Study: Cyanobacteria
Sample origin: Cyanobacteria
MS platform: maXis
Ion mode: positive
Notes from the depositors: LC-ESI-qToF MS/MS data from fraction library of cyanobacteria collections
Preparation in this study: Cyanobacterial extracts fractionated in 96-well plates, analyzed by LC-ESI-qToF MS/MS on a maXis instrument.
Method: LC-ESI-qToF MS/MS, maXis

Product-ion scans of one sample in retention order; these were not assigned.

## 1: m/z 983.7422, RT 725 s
Mass       Relative
---------------------
144.0783   89
158.9670   136
187.0750   97
226.9507   202
362.9287   129
404.2900   88
430.9253   100
466.5408   119
569.8616   100
685.4174   89
758.1273   105
979.6794   100
981.6636   125
983.7303   999

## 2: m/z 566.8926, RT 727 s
Mass       Relative
---------------------
158.9642   300
226.9537   714
268.2965   105
286.9469   111
287.0716   102
294.9417   133
362.9249   999
430.9149   318
499.4062   129
509.4904   123
563.3798   98
563.5662   133
564.6021   303
565.3615   100

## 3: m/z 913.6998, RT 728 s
Mass       Relative
---------------------
139.9359   56
158.9663   112
226.9503   117
232.1629   57
277.1493   60
313.2820   66
430.9169   106
543.3839   60
549.2694   57
631.4336   61
659.3577   95
878.1104   60
909.6359   70
913.6969   999

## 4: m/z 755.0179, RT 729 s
Mass       Relative
---------------------
226.9523   419
287.1629   253
585.4507   265
645.4125   402
685.4521   302
698.7313   265
710.3962   327
711.3778   406
713.3860   245
731.1258   294
751.5049   286
752.5980   784
753.5052   618
755.0132   999

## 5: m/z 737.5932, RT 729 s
Mass       Relative
---------------------
158.9652   39
226.9508   85
362.9272   37
430.9160   55
455.3329   352
456.3373   161
457.3358   38
498.9072   32
575.4528   28
733.4897   47
734.0045   28
734.6318   40
735.4846   53
737.5893   999

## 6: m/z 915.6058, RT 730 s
Mass       Relative
---------------------
226.9518   206
336.9319   124
362.9297   135
392.2939   120
522.5944   138
659.3565   269
660.3591   151
670.2410   131
756.7812   120
912.6232   127
912.6714   169
912.7999   153
913.6923   666
915.5980   999

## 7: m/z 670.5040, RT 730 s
Mass       Relative
---------------------
158.9617   103
226.9520   290
311.2971   141
335.1227   98
428.2382   110
430.9156   157
446.2489   189
447.2557   126
526.3276   100
558.3805   232
559.3824   99
666.9515   96
667.4611   213
670.5021   999

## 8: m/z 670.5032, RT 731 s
Mass       Relative
---------------------
158.9665   115
226.9494   226
430.9076   64
446.2498   234
448.2484   96
498.8965   73
552.5439   93
558.3790   290
559.3782   120
560.3792   134
666.4625   99
666.9705   85
667.9762   81
670.5007   999

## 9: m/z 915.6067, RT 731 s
Mass       Relative
---------------------
226.9569   324
372.1710   100
440.1490   133
541.1437   112
550.3851   102
580.2743   131
630.2863   98
852.0036   120
878.1111   112
912.6597   116
912.7195   110
913.6963   999
913.8408   100
915.6024   440

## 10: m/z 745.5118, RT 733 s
Mass       Relative
---------------------
226.9524   160
243.1731   122
305.1252   125
447.9105   144
470.3575   120
635.3839   157
678.5242   192
709.3833   477
710.4973   177
742.6138   125
743.0239   127
743.5353   129
743.8220   125
745.5090   999

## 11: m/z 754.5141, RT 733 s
Mass       Relative
---------------------
226.9502   221
320.1505   164
403.2672   164
469.9389   160
497.3391   154
685.4335   157
691.4610   160
709.3737   354
710.3827   439
711.3848   509
712.3792   563
731.1268   173
752.5814   209
754.5094   999

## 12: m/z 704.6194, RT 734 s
Mass       Relative
---------------------
226.9507   921
362.9273   624
430.9129   999
433.9053   123
495.2689   154
498.8982   227
566.8816   413
663.4520   199
701.3826   125
701.4874   127
701.5253   162
701.9812   123
702.4662   338
704.6154   837

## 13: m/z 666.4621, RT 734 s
Mass       Relative
---------------------
158.9636   466
226.9518   827
276.1170   223
362.9266   398
369.7910   172
430.9100   185
446.2449   178
498.9165   212
530.8339   276
558.3743   809
559.3784   178
663.4714   183
663.9861   175
666.4595   999

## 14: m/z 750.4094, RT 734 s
Mass       Relative
---------------------
226.9511   99
693.3380   122
709.3782   999
710.3802   679
711.3782   788
712.3770   323
713.3879   78
746.8406   225
747.5030   97
747.5555   106
747.8605   159
747.9936   87
748.8432   86
750.4073   84

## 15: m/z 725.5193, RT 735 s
Mass       Relative
---------------------
161.1262   64
316.2780   60
469.2719   83
685.4327   999
686.4387   326
687.4407   62
688.4597   103
706.4528   74
721.4698   100
722.4647   76
723.1282   64
723.4914   318
723.9978   311
725.5158   327

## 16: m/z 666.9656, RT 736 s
Mass       Relative
---------------------
158.9649   475
226.9513   999
362.9284   475
427.7959   308
430.9119   605
498.8869   437
498.9548   340
525.3259   589
558.3757   966
559.3704   389
663.4667   399
663.4937   319
664.5225   416
665.4507   486

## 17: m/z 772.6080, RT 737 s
Mass       Relative
---------------------
158.9647   176
226.9516   364
362.9272   137
430.9112   167
431.9191   65
498.8972   107
634.8694   63
704.6158   999
705.6156   519
706.6230   223
726.5986   82
768.5592   66
769.0219   73
769.4926   76

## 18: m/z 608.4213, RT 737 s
Mass       Relative
---------------------
200.9534   61
233.2193   50
275.2776   50
282.2878   51
282.3134   130
313.3443   51
470.2750   59
472.9628   54
605.2792   54
605.6287   51
606.0557   56
606.4565   69
606.5225   54
608.4165   999

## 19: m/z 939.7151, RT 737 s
Mass       Relative
---------------------
139.1133   75
158.9664   97
226.9518   237
228.1660   82
336.3110   84
337.1691   90
430.9167   118
498.8959   93
527.3000   76
634.8731   123
661.5627   79
704.6172   197
936.6938   123
939.7114   999

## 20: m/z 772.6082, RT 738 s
Mass       Relative
---------------------
226.9499   377
289.1014   83
362.9256   108
417.0196   137
430.9082   113
498.9004   267
704.6135   999
705.6163   809
706.6158   171
754.8214   94
769.5007   110
769.5793   102
770.6335   83
770.8394   86

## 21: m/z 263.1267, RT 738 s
Mass       Relative
---------------------
98.1137    69
115.9466   69
158.9662   71
165.1084   83
252.8743   87
261.1301   745
263.1257   999

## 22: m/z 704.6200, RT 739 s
Mass       Relative
---------------------
153.0558   50
158.9641   83
164.1404   45
226.9523   75
430.9206   84
557.8071   52
651.4047   65
701.4049   75
701.4888   103
701.7834   47
701.9900   158
702.4783   90
702.9717   59
704.6135   999

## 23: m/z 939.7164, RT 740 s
Mass       Relative
---------------------
136.0507   430
151.0316   523
263.1291   604
306.2059   418
310.2899   430
364.1822   557
635.8865   453
683.3873   511
704.6033   546
781.7065   430
797.1314   430
935.8035   430
936.6732   441
937.3035   999

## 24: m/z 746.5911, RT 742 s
Mass       Relative
---------------------
678.6006   103
679.6042   36
709.3807   999
710.3833   303
711.3807   66

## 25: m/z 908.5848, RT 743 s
Mass       Relative
---------------------
158.9633   204
226.9517   999
243.1189   67
362.9260   161
499.3812   69
566.8892   98
634.8775   74
657.4633   74
702.8531   75
704.6136   88
705.6152   98
839.4822   98
905.4728   74
906.8445   88

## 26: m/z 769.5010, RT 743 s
Mass       Relative
---------------------
226.9512   316
227.9553   88
294.9429   77
362.9249   102
430.9055   78
498.9051   116
566.8887   68
634.8768   105
702.8591   68
704.6182   999
705.6179   348
726.5964   72
767.5103   115
769.5022   93

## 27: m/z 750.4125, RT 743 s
Mass       Relative
---------------------
693.3477   41
709.3805   999
710.3837   443
711.3804   482
712.3826   165
713.3825   37

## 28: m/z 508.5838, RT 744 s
Mass       Relative
---------------------
211.2070   79
212.2407   86
226.9391   84
256.2938   82
304.9052   84
312.1470   91
371.1651   84
376.3349   87
377.3354   76
426.9682   74
451.0729   92
486.3227   79
505.3123   77
508.5793   999

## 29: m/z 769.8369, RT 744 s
Mass       Relative
---------------------
226.9511   592
362.9292   115
417.0186   80
430.9162   107
498.9006   137
566.8852   123
634.8813   115
702.8564   142
704.6152   999
705.6157   490
706.6151   115
766.5963   104
767.5140   83
769.8285   307

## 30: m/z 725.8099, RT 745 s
Mass       Relative
---------------------
226.9530   134
431.9165   113
614.0643   106
635.4604   101
682.5920   108
685.4350   999
686.4362   686
687.4537   139
703.4397   108
705.1562   108
723.4889   132
723.9891   198
724.1517   135
725.8082   476
